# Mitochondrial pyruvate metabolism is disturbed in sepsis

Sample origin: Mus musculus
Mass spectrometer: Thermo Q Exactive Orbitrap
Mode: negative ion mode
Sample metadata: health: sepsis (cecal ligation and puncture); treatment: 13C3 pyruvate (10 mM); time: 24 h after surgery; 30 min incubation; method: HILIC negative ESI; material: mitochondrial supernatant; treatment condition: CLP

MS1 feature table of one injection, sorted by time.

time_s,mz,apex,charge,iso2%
1602,257.194,4.4e5,-,-
1602,307.201,3.4e5,-,-
1602,159.066,3.1e5,-,-
1603,222.149,2.1e6,-,-
1603,356.261,8.5e5,-,-
1603,595.506,5.1e5,-,-
1603,340.247,4.3e5,-,-
1603,209.137,3.8e5,-,-
1603,436.281,3.6e5,-,-
1603,267.215,8.4e5,-,-
1603,380.242,6.9e5,-,-
1603,401.328,3.6e5,-,-
1603,90.019,3.1e5,-,-
1604,128.108,2.4e6,-,-
1604,409.269,1.1e6,-,-
1604,508.375,3.5e5,-,-
1605,266.211,4.9e6,-,-
1605,358.221,2.6e6,1,-
1605,319.201,4.0e5,-,-
1605,152.108,3.0e5,-,-
1606,313.293,2.5e6,-,-
1606,356.206,2.3e6,-,-
1606,213.169,1.6e6,-,-
1607,342.246,3.8e6,1,-
1607,299.204,1.3e6,-,-
1607,260.186,9.9e5,-,-
1607,394.292,5.4e5,-,-
1607,314.215,3.7e5,-,-
1607,342.299,4.3e6,-,-
1607,200.165,2.1e6,-,-
1607,317.198,1.3e6,-,-
1607,174.113,8.0e5,-,-
1607,302.188,7.0e5,-,-
1607,334.177,6.7e5,-,-
1607,357.209,5.3e5,-,-
1607,229.144,3.1e5,-,-
1607,371.217,3.0e5,-,-
1608,319.195,4.6e5,-,-
1608,344.233,3.5e5,-,-
1608,423.321,6.3e5,-,-
1609,525.354,4.8e5,-,-
1609,211.181,3.9e5,-,-
1609,156.991,3.4e5,-,-
1610,224.165,8.0e6,1,-
1610,326.232,7.8e6,1,-
1610,343.302,9.3e5,-,-
1610,374.217,3.9e5,-,-
1610,324.216,1.3e6,-,-
1610,100.040,3.8e5,-,-
1610,251.176,3.5e5,-,-
1611,271.202,5.2e5,-,-
1611,373.232,5.0e5,-,-
1611,270.243,3.3e5,-,-
1611,249.149,3.7e5,-,-
1611,451.280,3.5e5,-,-
1612,313.212,1.9e6,-,-
1612,352.211,5.4e5,-,-
1612,292.154,4.2e5,-,-
1612,331.222,3.4e5,-,-
1612,371.246,3.3e5,-,-
1612,416.264,3.2e5,-,-
1612,411.249,3.1e5,-,-
1612,214.108,4.0e5,-,-
1612,511.375,3.5e5,-,-
1613,372.237,1.6e6,-,-
1613,295.238,1.5e6,-,-
1613,355.294,4.2e5,-,-
1614,275.185,1.5e6,-,-
1614,357.274,1.1e6,1,-
1614,345.238,3.5e5,-,-
1615,262.180,9.4e5,-,-
1615,397.233,3.5e5,-,-
1615,241.155,3.3e5,-,-
1615,265.180,1.8e6,1,-
1615,125.097,1.5e6,-,-
1615,373.241,3.8e5,-,-
1616,293.186,1.4e6,-,-
1616,428.312,3.3e5,-,-
1616,87.044,1.5e6,-,-
1616,290.196,1.5e6,-,-
1616,263.164,4.7e5,-,-
1616,453.369,4.0e5,-,-
1616,212.080,3.1e5,-,-
1618,716.532,9.0e5,1,-
1618,439.353,8.3e5,-,-
1618,213.074,3.6e5,-,-
1618,297.253,3.0e5,-,-
1618,367.268,9.0e5,1,-
1618,367.274,5.4e5,-,-
1618,531.266,4.2e5,-,-
1619,128.108,2.4e6,-,-
1619,652.491,5.4e5,-,-
1619,594.412,3.7e5,-,-
1619,97.029,3.1e5,-,-
1619,368.257,1.5e6,-,-
1619,467.185,1.5e6,1,-
1619,650.475,1.1e6,1,-
1619,757.508,9.3e5,1,-
1619,370.241,3.7e5,-,-
1620,449.262,4.3e6,1,-
1620,735.526,3.0e6,1,10
1620,677.485,1.3e6,1,-
1620,666.469,5.9e5,1,-
1620,463.247,4.7e5,-,-
1620,769.396,3.5e5,-,-
1621,280.178,5.2e5,-,-
1621,403.236,3.9e5,-,-
1622,310.220,7.8e5,-,-
1622,717.515,4.3e5,-,-
1622,425.264,4.0e5,-,-
1622,130.087,3.2e5,-,-
1622,201.025,3.0e5,-,-
1622,401.337,4.0e5,-,-
1622,435.247,3.3e5,-,-
1623,414.304,5.6e5,-,-
1623,246.189,3.1e5,-,-
1623,285.217,6.8e5,-,-
1623,377.206,3.3e5,-,-
1624,707.568,8.4e5,1,-
1624,430.255,6.3e5,-,-
1624,401.328,5.4e5,-,-
1624,305.207,4.5e5,-,-
1624,200.092,3.3e5,-,-
1624,309.217,4.1e6,-,-
1624,278.175,3.6e6,1,-
1624,340.303,1.8e6,-,-
1624,220.134,7.5e5,-,-
1624,427.353,3.8e5,-,-
1624,699.534,3.1e5,-,-
1625,480.344,1.4e6,-,-
1625,377.274,5.6e5,-,-
1625,648.459,4.2e5,-,-
1625,345.193,4.1e5,-,-
1625,376.280,3.7e5,-,-
1625,331.214,3.3e5,-,-
1626,245.186,2.2e6,-,-
1626,415.316,6.7e5,-,-
1626,662.474,3.6e5,-,-
1626,168.103,8.3e5,-,-
1626,411.248,3.2e5,-,-
1626,368.206,3.1e5,-,-
1626,341.206,3.0e5,-,-
1627,339.299,8.1e6,-,-
1627,395.290,2.5e6,1,-
1627,181.123,4.4e5,-,-
1627,663.469,4.1e5,-,-
1627,481.328,3.6e5,-,-
1627,349.247,5.6e6,1,-
1627,339.263,1.0e6,-,-
1627,212.202,6.3e5,-,-
1627,400.288,4.5e5,-,-
1628,385.225,3.0e5,-,-
1628,237.136,2.9e6,-,-
1628,371.290,3.5e5,-,-
1628,208.097,3.0e5,-,-
1629,399.285,2.0e6,-,-
1629,252.196,1.5e6,-,-
1629,169.087,1.0e6,-,-
1629,327.191,9.9e5,-,-
1629,293.222,9.2e5,-,-
1629,355.222,9.0e5,-,-
1629,194.082,4.3e5,-,-
1629,481.347,4.1e5,-,-
1629,341.170,3.3e5,-,-
1630,375.277,1.6e6,-,-
1630,409.311,6.5e5,-,-
1630,405.274,5.1e5,-,-
1630,395.326,4.4e5,-,-
1630,566.454,4.0e5,-,-
1630,653.620,8.6e5,1,-
1630,607.505,5.0e5,-,-
1630,409.342,4.3e5,-,-
1630,396.274,3.3e5,-,-
1631,666.615,1.1e6,1,-
1631,422.293,9.3e5,-,-
1631,252.155,6.4e5,-,-
1631,260.149,3.6e5,-,-
1631,234.975,3.5e5,-,-
1631,507.344,3.1e5,-,-
1631,295.201,3.7e6,-,-
1631,330.182,8.7e5,-,-
1631,169.123,7.9e5,-,-
1631,386.326,3.9e5,-,-
1631,124.040,3.5e5,-,-
1631,241.191,3.1e5,-,-
1632,408.308,2.6e6,-,-
1632,382.222,5.1e5,-,-
1632,238.140,4.1e5,-,-
1632,415.372,3.6e5,-,-
1632,334.237,4.9e6,1,-
1632,355.230,3.0e6,1,-
1632,299.232,1.9e6,1,-
1632,436.309,7.3e5,-,-
1632,366.299,6.8e5,-,-
1632,354.347,4.9e5,-,-
1632,283.201,4.8e5,-,-
1632,485.432,3.7e5,-,-
1633,329.243,3.1e6,1,-
1633,621.521,7.2e5,-,-
1633,296.204,6.2e5,-,-
